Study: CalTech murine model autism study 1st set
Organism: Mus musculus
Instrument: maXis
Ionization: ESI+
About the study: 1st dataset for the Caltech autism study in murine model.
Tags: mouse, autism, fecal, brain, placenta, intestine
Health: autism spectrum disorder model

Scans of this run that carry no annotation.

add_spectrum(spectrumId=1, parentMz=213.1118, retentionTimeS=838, Mz=np.array([124.0444, 126.1361, 130.0862, 131.0906, 131.9320, 153.1618, 154.1222, 170.1879, 171.1918, 213.1141]), h=np.array([9, 12, 100, 30, 11, 8, 10, 17, 8, 83]))

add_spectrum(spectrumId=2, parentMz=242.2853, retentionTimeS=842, Mz=np.array([99.1168, 106.9440, 107.9705, 172.9482, 172.9768, 184.8734, 184.8946, 196.9894, 199.2238, 242.2860]), h=np.array([7, 12, 8, 5, 5, 7, 5, 7, 6, 100]))

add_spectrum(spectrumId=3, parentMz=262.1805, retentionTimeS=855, Mz=np.array([128.0632, 135.0046, 137.0587, 138.0984, 161.0985, 164.0645, 189.0793, 228.8822, 246.1618, 262.1815]), h=np.array([4, 6, 3, 3, 4, 3, 4, 4, 3, 100]))

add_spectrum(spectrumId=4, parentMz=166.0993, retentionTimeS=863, Mz=np.array([80.9519, 83.0592, 96.9241, 120.9698, 122.0988, 124.0854, 148.0833, 150.0671, 166.1004]), h=np.array([7, 8, 11, 9, 15, 20, 35, 8, 100]))

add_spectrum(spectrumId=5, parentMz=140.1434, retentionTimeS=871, Mz=np.array([80.9463, 81.0648, 111.0999, 116.9713, 123.0600, 140.1448]), h=np.array([9, 10, 9, 22, 12, 100]))

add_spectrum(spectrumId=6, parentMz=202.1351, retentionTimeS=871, Mz=np.array([83.0480, 113.0837, 120.0573, 122.0569, 133.9731, 136.9482, 138.0936, 174.1109, 177.9800, 202.1336]), h=np.array([10, 7, 100, 11, 8, 7, 10, 8, 10, 84]))

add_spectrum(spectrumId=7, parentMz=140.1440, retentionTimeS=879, Mz=np.array([81.0747, 82.0533, 85.0388, 98.0957, 99.0806, 116.9717, 123.0501, 140.1429]), h=np.array([11, 4, 5, 10, 6, 6, 5, 100]))

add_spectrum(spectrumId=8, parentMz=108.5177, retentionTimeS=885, Mz=np.array([77.9986, 82.0006, 86.0068, 87.0052, 90.0057, 95.0117, 96.0092, 98.0144, 99.0147, 99.9498]), h=np.array([14, 11, 41, 81, 10, 30, 100, 42, 13, 12]))

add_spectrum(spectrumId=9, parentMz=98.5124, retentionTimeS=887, Mz=np.array([77.0009, 78.0013, 87.0042, 88.0033, 90.9458, 95.0120, 96.0095, 97.0093]), h=np.array([4, 6, 100, 4, 6, 6, 88, 20]))

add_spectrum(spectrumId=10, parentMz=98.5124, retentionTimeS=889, Mz=np.array([86.0074, 87.0043, 88.0058, 90.9472, 95.0128, 96.0104, 97.0110]), h=np.array([6, 100, 14, 6, 10, 76, 12]))

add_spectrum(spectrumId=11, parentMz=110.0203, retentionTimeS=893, Mz=np.array([77.9995, 86.0067, 87.0046, 95.0111, 96.0094, 98.0148, 99.0133, 99.9492, 105.0155, 108.0165]), h=np.array([13, 11, 100, 6, 63, 9, 38, 8, 10, 5]))

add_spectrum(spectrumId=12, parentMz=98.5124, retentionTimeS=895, Mz=np.array([77.9999, 86.0067, 87.0048, 88.0070, 90.9474, 95.0103, 96.0100, 97.0100]), h=np.array([11, 7, 100, 4, 5, 3, 99, 6]))
